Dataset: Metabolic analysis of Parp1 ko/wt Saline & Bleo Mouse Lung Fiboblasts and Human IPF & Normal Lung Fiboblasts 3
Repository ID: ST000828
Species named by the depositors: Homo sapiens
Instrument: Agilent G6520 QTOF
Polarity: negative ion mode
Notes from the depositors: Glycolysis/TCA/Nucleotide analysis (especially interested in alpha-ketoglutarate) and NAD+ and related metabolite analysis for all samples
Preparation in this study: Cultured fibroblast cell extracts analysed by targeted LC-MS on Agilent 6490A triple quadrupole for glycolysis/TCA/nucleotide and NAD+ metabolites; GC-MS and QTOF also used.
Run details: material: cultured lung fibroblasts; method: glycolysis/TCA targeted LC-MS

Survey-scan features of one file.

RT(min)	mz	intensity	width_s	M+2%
20.80	488.281	5.0e2	34	-
20.82	982.290	9.2e2	10	-
20.82	281.247	7.7e2	24	-
20.82	310.900	7.1e2	52	-
20.82	503.271	6.5e2	27	-
20.82	214.915	5.3e2	13	-
20.82	1177.232	5.0e2	24	-
20.85	235.180	6.4e2	19	-
20.87	263.054	7.1e2	11	-
20.88	227.200	6.6e2	30	-
20.88	195.905	6.4e2	20	-
20.90	196.902	6.4e2	42	-
20.92	364.891	6.5e2	14	-
20.93	827.980	9.8e2	11	-
20.93	978.975	6.1e2	20	-
20.93	513.299	5.1e2	28	-
20.95	294.989	7.5e2	14	-
20.95	116.928	6.2e2	31	-
20.96	968.001	1.1e3	113	-
20.96	661.369	5.7e2	23	-
20.96	276.928	5.6e2	16	-
20.98	1005.969	8.9e2	117	-
21.00	444.236	6.5e2	25	-
21.00	116.028	5.7e2	12	-
21.01	306.078	5.5e2	7	-
21.03	171.102	8.4e2	37	-
21.03	192.069	5.8e2	13	-
21.05	250.981	8.5e2	10	-
21.05	241.216	8.1e2	34	-
21.05	235.182	6.3e2	13	-
21.05	177.037	6.1e2	13	-
21.05	263.053	6.0e2	6	-
21.05	259.921	5.7e2	23	-
21.05	305.023	5.2e2	14	-
21.06	121.031	7.6e2	7	-
21.06	219.846	5.6e2	7	-
21.08	744.081	1.1e3	17	-
21.08	325.020	6.9e2	6	-
21.08	287.914	6.1e2	15	-
21.08	270.940	5.2e2	6	-
21.08	766.101	4.9e2	15	-
21.10	195.032	7.0e2	38	-
21.11	223.019	6.2e2	23	-
21.11	160.841	5.3e2	13	-
21.13	325.016	8.0e2	103	-
21.15	153.868	5.6e2	21	-
21.16	255.821	9.2e2	36	-
21.16	197.806	7.4e2	29	-
21.16	311.909	6.4e2	48	-
21.16	378.990	6.1e2	14	-
21.20	233.922	1.0e3	19	-
21.20	257.818	9.1e2	109	-
21.21	364.886	7.5e2	26	-
21.21	489.280	7.4e2	39	-
21.23	116.973	7.5e2	9	-
21.25	709.938	5.5e2	34	-
21.26	193.051	9.4e2	8	-
21.26	314.905	7.5e2	8	-
21.30	156.945	9.2e2	12	-
21.30	503.277	6.5e2	12	-
21.30	294.990	5.8e2	14	-
21.30	276.927	5.4e2	10	-
21.31	372.969	6.0e2	13	-
21.31	287.913	5.7e2	9	-
21.31	1007.996	5.5e2	32	-
21.31	259.017	5.5e2	9	-
21.31	501.263	4.8e2	10	-
21.33	187.097	5.9e2	6	-
21.35	856.978	6.7e2	59	-
21.35	274.051	5.8e2	44	-
21.36	284.266	7.7e2	21	-
21.36	1063.021	7.6e2	7	-
21.38	263.055	8.4e2	18	-
21.38	299.003	7.7e2	38	-
21.38	241.218	7.5e2	18	-
21.38	581.958	7.2e2	38	-
21.38	882.021	6.1e2	68	-
21.38	186.972	5.0e2	10	-
21.40	272.885	6.8e2	8	-
21.40	115.073	6.2e2	18	-
21.43	162.838	5.5e2	44	-
21.45	197.809	7.1e2	19	-
21.46	289.907	5.1e2	18	-
21.48	248.044	9.1e2	60	-
21.50	155.944	9.5e2	12	-
21.50	116.971	9.3e2	40	-
21.50	121.033	6.3e2	61	-
21.50	176.893	5.2e2	13	-
21.50	329.923	5.0e2	51	-
21.50	186.974	5.0e2	14	-
21.50	195.908	5.0e2	7	-
21.51	255.824	8.7e2	21	-
21.53	208.071	7.8e2	46	-
21.53	263.052	7.8e2	18	-
21.53	209.067	5.2e2	11	-
21.55	143.106	1.0e3	59	-
21.56	939.998	7.0e2	20	-
21.56	195.905	7.0e2	18	-
21.56	978.974	6.5e2	29	-
21.56	728.993	6.4e2	25	-
